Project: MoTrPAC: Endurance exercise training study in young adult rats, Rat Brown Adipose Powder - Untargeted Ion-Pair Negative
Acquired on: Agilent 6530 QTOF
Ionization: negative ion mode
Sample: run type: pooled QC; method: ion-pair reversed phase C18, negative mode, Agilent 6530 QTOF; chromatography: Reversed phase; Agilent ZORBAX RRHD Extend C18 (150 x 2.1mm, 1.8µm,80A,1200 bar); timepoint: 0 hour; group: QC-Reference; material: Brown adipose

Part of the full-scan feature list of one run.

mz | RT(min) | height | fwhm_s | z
649.998 | 1.06 | 6.0e4 | 5 | -
404.991 | 1.06 | 1.5e4 | 5 | -
943.983 | 1.08 | 7.9e3 | 4 | -
141.015 | 1.11 | 3.1e5 | 11 | 1
387.024 | 1.13 | 3.6e5 | 4 | 1
551.030 | 1.13 | 3.4e5 | 4 | 1
469.027 | 1.13 | 3.2e5 | 4 | 1
633.032 | 1.13 | 3.0e5 | 4 | 1
715.035 | 1.13 | 2.7e5 | 4 | -
305.022 | 1.13 | 2.5e5 | 4 | 1
813.011 | 1.13 | 2.1e5 | 4 | 1
895.014 | 1.13 | 1.7e5 | 4 | 1
977.016 | 1.13 | 1.3e5 | 4 | -
1059.018 | 1.13 | 8.9e4 | 4 | -
223.019 | 1.13 | 8.8e4 | 4 | 1
486.004 | 1.13 | 3.0e4 | 4 | -
797.037 | 1.14 | 1.7e5 | 4 | 1
879.040 | 1.14 | 1.2e5 | 4 | 1
961.042 | 1.14 | 8.3e4 | 4 | -
1043.043 | 1.14 | 5.4e4 | 4 | -
1101.006 | 1.14 | 1.7e4 | 4 | -
1045.021 | 1.14 | 7.5e3 | 8 | -
675.020 | 1.16 | 3.9e4 | 4 | -
772.996 | 1.16 | 3.7e4 | 4 | 1
690.994 | 1.16 | 3.6e4 | 4 | -
511.016 | 1.16 | 3.5e4 | 4 | -
593.018 | 1.16 | 3.5e4 | 4 | -
854.999 | 1.16 | 3.4e4 | 4 | -
757.022 | 1.16 | 3.3e4 | 4 | -
608.992 | 1.16 | 3.3e4 | 4 | 1
937.001 | 1.16 | 2.9e4 | 3 | -
839.024 | 1.16 | 2.7e4 | 4 | -
526.990 | 1.16 | 2.6e4 | 4 | -
1019.005 | 1.16 | 2.4e4 | 4 | -
952.976 | 1.16 | 2.1e4 | 4 | 1
870.973 | 1.16 | 1.9e4 | 4 | -
921.026 | 1.16 | 1.9e4 | 3 | -
788.970 | 1.16 | 1.8e4 | 4 | -
706.968 | 1.16 | 1.6e4 | 4 | -
624.966 | 1.16 | 1.3e4 | 4 | -
619.016 | 1.16 | 1.1e4 | 4 | -
701.017 | 1.16 | 9.9e3 | 4 | -
537.014 | 1.16 | 8.8e3 | 3 | -
236.063 | 1.16 | 8.6e3 | 5 | -
455.012 | 1.16 | 8.5e3 | 4 | -
373.010 | 1.16 | 8.2e3 | 4 | -
709.011 | 1.16 | 8.1e3 | 5 | -
886.943 | 1.16 | 8.1e3 | 5 | -
968.952 | 1.16 | 8.0e3 | 5 | -
1050.954 | 1.16 | 7.9e3 | 5 | -
759.037 | 1.16 | 7.8e3 | 4 | -
347.010 | 1.18 | 2.2e4 | 4 | -
463.011 | 1.18 | 1.6e4 | 4 | -
480.984 | 1.18 | 1.4e4 | 4 | -
143.991 | 1.18 | 1.3e4 | 3 | -
562.987 | 1.18 | 1.1e4 | 5 | -
545.013 | 1.18 | 1.1e4 | 5 | -
127.001 | 1.18 | 1.1e4 | 4 | -
642.990 | 1.18 | 1.0e4 | 5 | -
381.009 | 1.18 | 1.0e4 | 4 | -
542.964 | 1.18 | 1.0e4 | 4 | -
299.005 | 1.18 | 9.7e3 | 4 | -
560.988 | 1.18 | 9.1e3 | 4 | -
478.985 | 1.18 | 8.6e3 | 4 | -
726.989 | 1.18 | 7.7e3 | 3 | -
217.003 | 1.19 | 1.5e4 | 5 | -
116.929 | 1.19 | 9.5e3 | 4 | -
234.976 | 1.19 | 9.5e3 | 4 | -
179.056 | 1.21 | 5.5e4 | 4 | 1
239.078 | 1.21 | 1.7e4 | 4 | -
316.117 | 1.23 | 4.5e4 | 6 | 1
104.035 | 1.23 | 2.8e4 | 4 | -
242.080 | 1.23 | 2.8e4 | 5 | 1
131.046 | 1.23 | 1.6e4 | 4 | -
331.128 | 1.23 | 1.4e4 | 3 | -
361.138 | 1.23 | 1.1e4 | 4 | -
145.062 | 1.24 | 9.5e4 | 8 | 1
402.165 | 1.24 | 3.8e4 | 4 | 1
638.212 | 1.24 | 2.1e4 | 4 | -
214.049 | 1.24 | 1.6e4 | 7 | -
410.127 | 1.24 | 8.1e3 | 3 | -
381.111 | 1.26 | 1.6e5 | 5 | 1
631.140 | 1.26 | 6.1e4 | 5 | 1
756.154 | 1.26 | 4.7e4 | 5 | 1
506.125 | 1.26 | 3.7e4 | 5 | 1
1006.182 | 1.26 | 2.3e4 | 4 | 1
763.228 | 1.26 | 2.0e4 | 4 | 1
888.241 | 1.26 | 1.5e4 | 4 | -
1013.256 | 1.26 | 1.1e4 | 4 | -
1138.269 | 1.26 | 1.0e4 | 5 | 1
883.167 | 1.26 | 9.5e3 | 4 | -
589.093 | 1.26 | 8.7e3 | 4 | -
499.052 | 1.28 | 7.8e4 | 4 | 1
249.023 | 1.28 | 6.5e4 | 5 | 1
624.066 | 1.28 | 3.9e4 | 4 | 1
749.081 | 1.28 | 3.8e4 | 4 | 1
881.169 | 1.28 | 3.3e4 | 5 | -
874.096 | 1.28 | 3.3e4 | 4 | 1
999.110 | 1.28 | 1.7e4 | 4 | 1
325.126 | 1.28 | 1.7e4 | 7 | 1
